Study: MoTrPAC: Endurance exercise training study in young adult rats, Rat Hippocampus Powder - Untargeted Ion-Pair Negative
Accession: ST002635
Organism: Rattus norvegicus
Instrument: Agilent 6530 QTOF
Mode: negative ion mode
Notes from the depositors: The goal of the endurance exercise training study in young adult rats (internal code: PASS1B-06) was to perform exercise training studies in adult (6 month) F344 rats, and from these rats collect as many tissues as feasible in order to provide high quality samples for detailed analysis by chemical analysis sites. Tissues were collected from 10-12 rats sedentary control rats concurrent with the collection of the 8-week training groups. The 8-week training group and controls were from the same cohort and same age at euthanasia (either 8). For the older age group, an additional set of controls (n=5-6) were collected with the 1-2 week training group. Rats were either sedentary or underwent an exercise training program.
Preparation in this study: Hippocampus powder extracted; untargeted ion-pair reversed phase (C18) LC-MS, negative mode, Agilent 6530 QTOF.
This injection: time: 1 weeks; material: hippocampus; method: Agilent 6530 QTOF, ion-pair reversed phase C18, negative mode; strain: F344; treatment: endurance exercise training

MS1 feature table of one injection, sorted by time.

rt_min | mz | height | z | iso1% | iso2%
2.51 | 630.038 | 1.0e3 | - | - | -
2.53 | 982.993 | 1.5e3 | - | - | -
2.53 | 523.008 | 1.3e3 | - | - | -
2.53 | 550.054 | 1.2e3 | - | - | -
2.53 | 1039.932 | 1.1e3 | - | - | -
2.54 | 538.991 | 1.9e3 | - | - | -
2.56 | 463.011 | 2.1e3 | - | - | -
2.58 | 545.012 | 2.0e3 | - | - | -
2.58 | 558.965 | 1.5e3 | - | - | -
2.58 | 516.991 | 1.1e3 | - | - | -
2.58 | 498.977 | 1.0e3 | - | - | -
2.58 | 636.971 | 1.0e3 | - | - | -
2.58 | 957.969 | 1.0e3 | - | - | -
2.58 | 738.946 | 1.0e3 | - | - | -
2.59 | 474.968 | 1.8e3 | - | - | -
2.59 | 456.994 | 1.8e3 | - | - | -
2.59 | 656.947 | 1.1e3 | - | - | -
2.61 | 638.973 | 2.7e3 | 1 | 25 | -
2.61 | 480.985 | 2.1e3 | - | - | -
2.61 | 614.920 | 1.4e3 | - | - | -
2.61 | 627.017 | 1.1e3 | - | - | -
2.61 | 482.985 | 1.1e3 | - | - | -
2.63 | 562.985 | 1.7e3 | - | - | -
2.63 | 656.955 | 1.5e3 | - | - | -
2.63 | 598.954 | 1.4e3 | - | - | -
2.63 | 616.925 | 1.1e3 | - | - | -
2.64 | 299.007 | 1.7e3 | - | - | -
2.64 | 714.958 | 1.3e3 | - | - | -
2.64 | 732.929 | 1.2e3 | - | - | -
2.64 | 532.924 | 1.1e3 | - | - | -
2.66 | 574.950 | 1.8e3 | - | - | -
2.66 | 538.998 | 1.6e3 | - | - | -
2.66 | 580.985 | 1.5e3 | - | - | -
2.66 | 516.955 | 1.4e3 | - | - | -
2.68 | 234.976 | 1.3e3 | - | - | -
2.68 | 632.890 | 1.3e3 | - | - | -
2.68 | 392.965 | 1.2e3 | - | - | -
2.69 | 556.970 | 2.7e3 | - | - | -
2.69 | 217.003 | 2.2e3 | - | - | -
2.69 | 381.009 | 1.6e3 | - | - | -
2.69 | 632.956 | 1.2e3 | - | - | -
2.69 | 498.984 | 1.2e3 | - | - | -
2.69 | 592.939 | 1.1e3 | - | - | -
2.71 | 720.972 | 1.2e3 | - | - | -
2.71 | 510.933 | 1.1e3 | - | - | -
2.73 | 674.939 | 9.9e2 | - | - | -
2.74 | 422.997 | 1.2e3 | - | - | -
2.84 | 216.854 | 3.2e3 | - | - | -
3.03 | 129.061 | 1.3e3 | - | - | -
3.14 | 422.997 | 1.0e3 | - | - | -
3.16 | 130.945 | 2.1e3 | - | - | -
3.21 | 480.985 | 1.3e3 | - | - | -
3.23 | 680.958 | 1.2e3 | - | - | -
3.26 | 498.984 | 1.3e3 | - | - | -
3.26 | 580.986 | 1.1e3 | - | - | -
3.31 | 574.946 | 1.0e3 | - | - | -
3.36 | 940.001 | 1.4e3 | - | - | -
3.36 | 217.854 | 1.1e3 | - | - | -
3.38 | 102.976 | 1.2e3 | - | - | -
3.38 | 299.007 | 9.9e2 | - | - | -
3.41 | 576.939 | 1.1e3 | - | - | -
3.43 | 158.939 | 4.3e3 | - | - | -
3.43 | 516.955 | 1.3e3 | - | - | -
3.44 | 498.982 | 1.0e3 | - | - | -
3.49 | 381.008 | 1.2e3 | - | - | -
3.58 | 522.065 | 1.2e3 | - | - | -
3.61 | 353.028 | 1.8e3 | - | - | -
3.61 | 185.971 | 1.5e3 | - | - | -
3.66 | 414.126 | 4.6e3 | - | - | -
3.66 | 247.972 | 1.6e3 | - | - | -
3.69 | 315.081 | 2.8e3 | - | - | -
3.71 | 246.973 | 4.2e3 | 1 | 24 | -
3.73 | 478.099 | 1.4e3 | - | - | -
3.73 | 1067.048 | 1.4e3 | 1 | 31 | -
3.73 | 293.099 | 1.4e3 | - | - | -
3.73 | 98.025 | 1.3e3 | - | - | -
3.73 | 436.109 | 1.1e3 | - | - | -
3.74 | 346.012 | 1.5e3 | - | - | -
3.76 | 165.960 | 1.3e3 | - | - | -
3.76 | 267.073 | 1.1e3 | - | - | -
3.78 | 184.972 | 4.1e3 | - | - | -
3.78 | 100.934 | 3.7e3 | 1 | 15 | -
3.78 | 227.961 | 3.7e3 | - | - | -
3.78 | 133.924 | 1.6e3 | - | - | -
3.78 | 243.977 | 1.6e3 | - | - | -
3.79 | 366.999 | 4.0e3 | 1 | 27 | 12
3.79 | 535.154 | 1.1e3 | - | - | -
3.81 | 181.976 | 1.3e3 | - | - | -
3.82 | 349.019 | 1.8e3 | - | - | -
3.89 | 337.063 | 1.4e3 | - | - | -
3.92 | 515.045 | 1.6e3 | - | - | -
3.92 | 371.000 | 1.1e3 | - | - | -
3.96 | 678.064 | 1.2e3 | - | - | -
3.96 | 718.019 | 1.2e3 | - | - | -
3.96 | 909.033 | 1.1e3 | 1 | 61 | 80
4.01 | 346.011 | 1.1e3 | - | - | -
4.01 | 907.031 | 1.0e3 | - | - | -
4.02 | 1079.941 | 1.7e3 | 1 | 48 | 20
4.02 | 722.027 | 1.2e3 | - | - | -
4.02 | 913.042 | 1.1e3 | - | - | -
4.02 | 706.060 | 9.9e2 | - | - | -
4.02 | 1094.030 | 9.9e2 | 1 | 72 | -
4.04 | 700.045 | 1.8e3 | - | - | -
4.04 | 740.001 | 1.0e3 | - | - | -
4.04 | 891.061 | 1.0e3 | - | - | -
4.06 | 522.062 | 1.1e3 | - | - | -
4.06 | 707.064 | 9.8e2 | - | - | -
4.09 | 429.136 | 1.3e3 | - | - | -
4.11 | 158.940 | 3.0e3 | - | - | -
4.12 | 216.854 | 1.5e3 | - | - | -
4.21 | 132.030 | 5.0e3 | - | - | -
4.21 | 458.034 | 1.0e3 | - | - | -
4.22 | 1053.032 | 1.4e3 | - | - | -
4.24 | 303.014 | 1.3e3 | - | - | -
4.24 | 415.122 | 1.2e3 | - | - | -
4.26 | 317.981 | 1.3e3 | - | - | -
4.26 | 643.983 | 1.3e3 | - | - | -
4.26 | 322.982 | 1.2e3 | - | - | -
4.27 | 125.965 | 3.2e3 | - | - | -
4.27 | 622.001 | 1.3e3 | - | - | -
4.29 | 436.052 | 4.2e3 | 1 | 18 | -
4.29 | 133.923 | 1.5e3 | - | - | -
4.29 | 442.069 | 1.1e3 | - | - | -
4.31 | 100.934 | 2.9e3 | - | - | -
4.31 | 169.956 | 1.1e3 | - | - | -
4.32 | 472.998 | 1.0e3 | - | - | -
4.34 | 639.974 | 1.2e3 | - | - | -
4.34 | 318.987 | 1.2e3 | - | - | -
4.42 | 498.173 | 2.5e3 | - | - | -
4.46 | 365.135 | 1.4e3 | - | - | -
4.51 | 216.855 | 1.7e3 | - | - | -
4.66 | 99.926 | 1.8e3 | - | - | -
4.66 | 199.852 | 1.6e3 | - | - | -
4.66 | 164.072 | 1.1e3 | - | - | -
4.67 | 1038.932 | 1.3e3 | - | - | -
4.69 | 404.064 | 1.3e3 | - | - | -
4.71 | 118.925 | 1.8e3 | - | - | -
4.74 | 529.924 | 1.4e3 | - | - | -
4.77 | 159.940 | 1.5e3 | - | - | -
4.82 | 652.180 | 1.6e3 | 1 | 33 | -
4.84 | 1037.931 | 3.5e3 | - | - | -
4.84 | 102.976 | 2.9e3 | - | - | -
4.84 | 982.994 | 1.5e3 | - | - | -
4.86 | 569.104 | 3.4e3 | - | - | -
4.87 | 997.189 | 1.7e3 | 1 | 34 | -
4.87 | 627.018 | 1.4e3 | - | - | -
4.89 | 975.208 | 3.2e3 | 1 | 34 | -
4.89 | 660.052 | 1.4e3 | - | - | -
4.91 | 645.089 | 2.2e3 | - | - | -
4.91 | 603.043 | 1.6e3 | 1 | 33 | -
4.94 | 234.976 | 1.1e3 | - | - | -
4.96 | 611.927 | 1.1e3 | - | - | -
4.96 | 365.919 | 1.0e3 | - | - | -
4.97 | 474.967 | 1.3e3 | - | - | -
5.01 | 141.017 | 1.4e3 | - | - | -
5.09 | 529.924 | 1.5e3 | - | - | -
5.09 | 1051.947 | 1.5e3 | - | - | -
5.09 | 435.966 | 9.9e2 | - | - | -
5.12 | 117.929 | 1.1e3 | - | - | -
5.14 | 134.895 | 1.3e3 | - | - | -
5.16 | 429.950 | 1.2e3 | - | - | -
5.19 | 544.979 | 2.7e3 | 1 | 30 | -
5.19 | 543.020 | 1.6e3 | - | - | -
5.21 | 933.160 | 1.2e3 | 1 | 42 | -
5.21 | 216.853 | 1.1e3 | - | - | -
5.22 | 557.988 | 1.4e3 | - | - | -
5.22 | 913.094 | 1.2e3 | 1 | 72 | -
5.22 | 504.935 | 1.1e3 | - | - | -
5.22 | 579.968 | 1.0e3 | - | - | -
5.24 | 891.113 | 3.9e3 | - | - | -
5.24 | 467.036 | 1.9e3 | - | - | -
5.26 | 130.945 | 1.9e3 | - | - | -
5.26 | 217.003 | 1.4e3 | - | - | -
5.26 | 558.990 | 1.4e3 | - | - | -
5.26 | 557.982 | 1.3e3 | - | - | -
5.27 | 1079.941 | 2.1e3 | - | - | -
5.27 | 447.921 | 1.1e3 | - | - | -
5.31 | 291.989 | 9.9e2 | - | - | -
5.32 | 201.958 | 1.3e3 | - | - | -
5.37 | 333.060 | 2.5e3 | - | - | -
5.39 | 293.051 | 1.4e3 | - | - | -
5.40 | 135.031 | 4.2e3 | - | - | -
5.42 | 1056.033 | 1.2e3 | - | - | -
5.45 | 241.012 | 2.0e3 | - | - | -
5.47 | 433.039 | 1.3e3 | - | - | -
5.50 | 210.045 | 1.5e3 | - | - | -
5.50 | 402.070 | 1.1e3 | - | - | -
5.52 | 595.937 | 1.7e3 | - | - | -
5.52 | 695.963 | 1.1e3 | - | - | -
5.52 | 795.987 | 1.0e3 | - | - | -
5.54 | 517.977 | 2.7e3 | 1 | 27 | -
5.54 | 447.959 | 2.3e3 | - | - | -
5.54 | 843.111 | 2.2e3 | - | - | -
5.54 | 599.994 | 2.2e3 | 1 | 46 | -
5.54 | 469.037 | 2.1e3 | - | - | -
5.54 | 659.015 | 1.1e3 | - | - | -
5.55 | 465.065 | 4.0e3 | 1 | 19 | -
5.55 | 569.066 | 3.3e3 | 1 | 20 | -
5.55 | 435.958 | 3.0e3 | 1 | 25 | -
5.55 | 499.966 | 2.6e3 | - | - | -
5.55 | 696.971 | 1.6e3 | - | - | -
5.55 | 483.076 | 1.5e3 | - | - | -
5.57 | 471.048 | 1.1e3 | - | - | -
5.57 | 384.973 | 1.0e3 | - | - | -
5.59 | 447.017 | 1.2e3 | - | - | -
5.60 | 347.026 | 2.6e3 | - | - | -
5.60 | 417.948 | 2.5e3 | - | - | -
5.60 | 189.004 | 2.3e3 | - | - | -
5.60 | 628.883 | 2.0e3 | 1 | 46 | -
5.60 | 449.072 | 1.6e3 | - | - | -
5.60 | 304.079 | 1.3e3 | - | - | -
5.60 | 369.008 | 1.0e3 | - | - | -
5.62 | 596.943 | 2.7e3 | - | - | -
5.62 | 422.927 | 1.8e3 | - | - | -
5.62 | 444.092 | 1.0e3 | - | - | -
5.64 | 401.953 | 1.3e3 | - | - | -
5.64 | 792.941 | 1.2e3 | 1 | 46 | -
5.64 | 895.977 | 1.2e3 | - | - | -
5.65 | 115.004 | 1.0e3 | - | - | -
5.67 | 142.999 | 3.2e3 | - | - | -
5.67 | 99.009 | 3.0e3 | - | - | -
5.67 | 690.021 | 1.8e3 | 1 | 51 | -
5.67 | 145.014 | 1.6e3 | - | - | -
5.67 | 111.009 | 1.5e3 | - | - | -
5.67 | 699.035 | 1.4e3 | - | - | -
5.69 | 112.988 | 2.6e3 | - | - | -
5.69 | 210.044 | 1.7e3 | - | - | -
5.69 | 59.015 | 1.6e3 | - | - | -
5.70 | 1087.324 | 4.1e3 | 1 | 60 | 31
5.70 | 738.201 | 3.4e3 | - | - | -
5.70 | 645.122 | 2.0e3 | - | - | -
5.70 | 1109.306 | 1.8e3 | 1 | 57 | -
5.70 | 538.019 | 1.7e3 | - | - | -
5.70 | 782.096 | 1.5e3 | - | - | -
5.70 | 471.106 | 1.4e3 | - | - | -
5.70 | 584.101 | 1.3e3 | 1 | 60 | -
5.70 | 815.041 | 1.2e3 | - | - | -
5.70 | 598.098 | 1.2e3 | - | - | -
5.72 | 516.007 | 2.9e3 | - | - | -
5.72 | 668.100 | 2.5e3 | - | - | -
5.72 | 589.106 | 2.1e3 | - | - | -
5.72 | 525.044 | 1.4e3 | - | - | -
5.74 | 462.032 | 3.3e3 | - | - | -
5.74 | 174.016 | 2.5e3 | - | - | -
5.74 | 439.043 | 2.3e3 | 1 | 26 | -
5.74 | 141.017 | 2.0e3 | - | - | -
5.74 | 689.017 | 1.6e3 | - | - | -
5.74 | 496.025 | 1.4e3 | - | - | -
5.74 | 593.948 | 1.1e3 | - | - | -
5.74 | 814.027 | 1.0e3 | - | - | -
5.75 | 721.960 | 1.3e3 | - | - | -
5.77 | 593.029 | 1.2e3 | - | - | -
5.77 | 89.025 | 1.1e3 | - | - | -
5.80 | 196.029 | 1.2e3 | - | - | -
5.82 | 405.028 | 1.1e3 | - | - | -
5.84 | 401.058 | 3.8e3 | - | - | -
5.84 | 57.036 | 2.7e3 | - | - | -
5.84 | 423.040 | 2.5e3 | - | - | -
5.84 | 441.049 | 1.9e3 | - | - | -
5.87 | 522.107 | 3.1e3 | - | - | -
5.87 | 540.117 | 2.0e3 | - | - | -
5.87 | 343.029 | 1.6e3 | - | - | -
5.87 | 571.045 | 1.2e3 | - | - | -
5.87 | 391.969 | 1.1e3 | - | - | -
5.87 | 767.044 | 1.0e3 | - | - | -
5.89 | 87.010 | 4.8e3 | - | - | -
5.89 | 639.187 | 2.9e3 | - | - | -
5.89 | 553.037 | 2.8e3 | 1 | 43 | -
5.89 | 592.222 | 2.3e3 | - | - | -
5.89 | 1135.334 | 1.8e3 | 1 | 57 | -
5.89 | 119.036 | 1.6e3 | - | - | -
5.89 | 437.072 | 1.4e3 | - | - | -
5.89 | 671.122 | 1.0e3 | - | - | -
5.90 | 982.996 | 4.9e3 | - | - | -
5.90 | 966.002 | 4.4e3 | 1 | 19 | -
5.90 | 429.059 | 3.8e3 | - | - | -
5.90 | 383.047 | 2.6e3 | - | - | -
5.90 | 805.988 | 1.3e3 | - | - | -
5.90 | 1065.995 | 1.2e3 | - | - | -
5.92 | 419.068 | 2.7e3 | - | - | -
5.92 | 624.013 | 2.5e3 | - | - | -
5.92 | 526.034 | 2.2e3 | - | - | -
5.92 | 1051.948 | 1.7e3 | - | - | -
5.92 | 483.979 | 1.2e3 | - | - | -
5.92 | 737.955 | 1.1e3 | - | - | -
5.94 | 722.991 | 4.8e3 | - | - | -
5.94 | 680.045 | 4.8e3 | 1 | 19 | -
5.94 | 504.052 | 2.9e3 | - | - | -
5.94 | 820.968 | 2.1e3 | - | - | -
5.94 | 465.970 | 1.8e3 | - | - | -
5.94 | 447.960 | 1.8e3 | - | - | -
5.94 | 602.031 | 1.6e3 | - | - | -
5.94 | 828.747 | 1.4e3 | - | - | -
5.94 | 101.025 | 1.3e3 | - | - | -
5.94 | 216.929 | 1.2e3 | - | - | -
5.94 | 343.020 | 1.1e3 | - | - | -
5.94 | 484.093 | 1.0e3 | - | - | -
5.95 | 586.854 | 5.0e3 | - | - | -
5.95 | 560.141 | 4.7e3 | 1 | 27 | 16
5.95 | 443.813 | 4.1e3 | - | - | -
5.95 | 790.654 | 3.0e3 | - | - | -
5.95 | 412.883 | 2.8e3 | - | - | -
5.95 | 737.744 | 2.7e3 | - | - | -
5.95 | 684.831 | 2.4e3 | - | - | -
5.95 | 414.860 | 2.3e3 | - | - | -
5.95 | 512.836 | 2.1e3 | - | - | -
5.95 | 637.772 | 1.1e3 | - | - | -
5.95 | 396.001 | 1.0e3 | - | - | -
5.97 | 1055.897 | 1.6e3 | - | - | -
5.97 | 608.837 | 1.2e3 | - | - | -
5.97 | 835.720 | 1.1e3 | - | - | -
5.99 | 343.995 | 4.4e3 | - | - | -
5.99 | 291.083 | 3.1e3 | - | - | -
5.99 | 314.906 | 2.7e3 | - | - | -
5.99 | 618.161 | 2.7e3 | - | - | -
5.99 | 716.139 | 2.6e3 | - | - | -
5.99 | 611.145 | 1.8e3 | 1 | 30 | -
6.00 | 526.824 | 4.1e3 | - | - | -
6.00 | 836.095 | 1.5e3 | - | - | -
6.00 | 971.643 | 1.4e3 | - | - | -
6.02 | 759.724 | 3.1e3 | 1 | 13 | -
6.02 | 428.848 | 2.1e3 | - | - | -
6.02 | 539.949 | 2.0e3 | - | - | -
6.02 | 389.061 | 1.6e3 | - | - | -
6.02 | 388.066 | 1.1e3 | - | - | -
6.04 | 744.760 | 3.9e3 | - | - | -
6.04 | 857.701 | 2.6e3 | 1 | 36 | -
6.04 | 434.864 | 1.8e3 | - | - | -
6.04 | 728.795 | 1.5e3 | - | - | -
6.05 | 842.736 | 2.4e3 | - | - | -
6.05 | 155.866 | 1.3e3 | - | - | -
6.05 | 977.658 | 1.3e3 | - | - | -
6.05 | 773.850 | 1.2e3 | - | - | -
6.05 | 1104.724 | 1.1e3 | - | - | -
6.05 | 344.999 | 1.0e3 | - | - | -
6.07 | 532.841 | 3.4e3 | - | - | -
6.07 | 646.783 | 2.2e3 | - | - | -
6.07 | 659.908 | 1.3e3 | - | - | -
6.07 | 779.867 | 1.2e3 | - | - | -
6.07 | 652.798 | 1.2e3 | - | - | -
6.07 | 548.807 | 1.0e3 | - | - | -
6.09 | 630.819 | 2.7e3 | - | - | -
6.09 | 99.926 | 1.0e3 | - | - | -
6.10 | 135.895 | 3.5e3 | - | - | -
6.10 | 750.780 | 1.5e3 | - | - | -
6.10 | 553.140 | 1.3e3 | - | - | -
6.12 | 124.992 | 2.8e3 | - | - | -
6.12 | 561.931 | 2.0e3 | - | - | -
6.12 | 864.719 | 1.4e3 | - | - | -
6.14 | 458.009 | 1.1e3 | 1 | 38 | -
6.15 | 906.811 | 1.9e3 | - | - | -
6.15 | 153.868 | 1.4e3 | - | - | -
6.15 | 688.876 | 1.3e3 | - | - | -
6.17 | 476.958 | 3.0e3 | - | - | -
6.17 | 694.893 | 1.9e3 | - | - | -
6.17 | 132.901 | 1.6e3 | - | - | -
6.17 | 808.835 | 1.3e3 | - | - | -
6.17 | 792.871 | 1.2e3 | - | - | -
6.17 | 137.892 | 1.1e3 | - | - | -
6.17 | 928.793 | 1.1e3 | - | - | -
6.19 | 574.935 | 2.4e3 | - | - | -
6.19 | 723.983 | 1.5e3 | - | - | -
6.20 | 856.946 | 2.7e3 | - | - | -
6.20 | 604.024 | 2.2e3 | 1 | 38 | -
6.20 | 752.953 | 1.8e3 | - | - | -
6.20 | 378.981 | 1.6e3 | - | - | -
6.22 | 736.988 | 3.2e3 | 1 | 18 | -
6.22 | 779.080 | 2.6e3 | 1 | 35 | -
6.22 | 864.056 | 2.5e3 | 1 | 40 | -
6.22 | 970.887 | 1.8e3 | - | - | -
6.22 | 356.999 | 1.8e3 | - | - | -
6.22 | 850.930 | 1.7e3 | 1 | 17 | -
6.22 | 1181.050 | 1.3e3 | 1 | 42 | -
6.22 | 399.948 | 1.1e3 | - | - | -
6.24 | 259.023 | 5.0e3 | 1 | 7 | -
6.24 | 541.035 | 3.8e3 | - | - | -
6.24 | 1061.092 | 3.1e3 | 1 | 29 | -
6.24 | 1018.998 | 2.1e3 | 1 | 29 | -
6.24 | 899.040 | 2.0e3 | 1 | 21 | -
6.24 | 872.912 | 1.7e3 | - | - | -
6.24 | 654.975 | 1.4e3 | - | - | -
6.24 | 1012.982 | 1.4e3 | 1 | 27 | -
6.24 | 702.000 | 9.8e2 | - | - | -
6.25 | 758.969 | 2.9e3 | - | - | -
6.25 | 921.022 | 2.5e3 | 1 | 38 | -
6.25 | 1040.984 | 1.3e3 | - | - | -
6.25 | 596.917 | 1.2e3 | - | - | -
6.25 | 915.005 | 1.1e3 | - | - | -
6.25 | 1034.969 | 1.0e3 | 1 | 44 | -
6.27 | 886.038 | 1.8e3 | - | - | -
6.27 | 878.930 | 1.5e3 | - | - | -
6.27 | 1083.073 | 1.4e3 | 1 | 31 | -
6.27 | 456.010 | 1.4e3 | - | - | -
6.27 | 976.905 | 1.3e3 | - | - | -
6.27 | 660.993 | 1.2e3 | - | - | -
6.27 | 1132.939 | 1.0e3 | - | - | -
6.30 | 958.972 | 1.4e3 | - | - | -
6.32 | 358.948 | 1.8e3 | - | - | -
6.34 | 1138.961 | 1.1e3 | 1 | 44 | -
6.35 | 197.808 | 3.7e3 | - | - | -
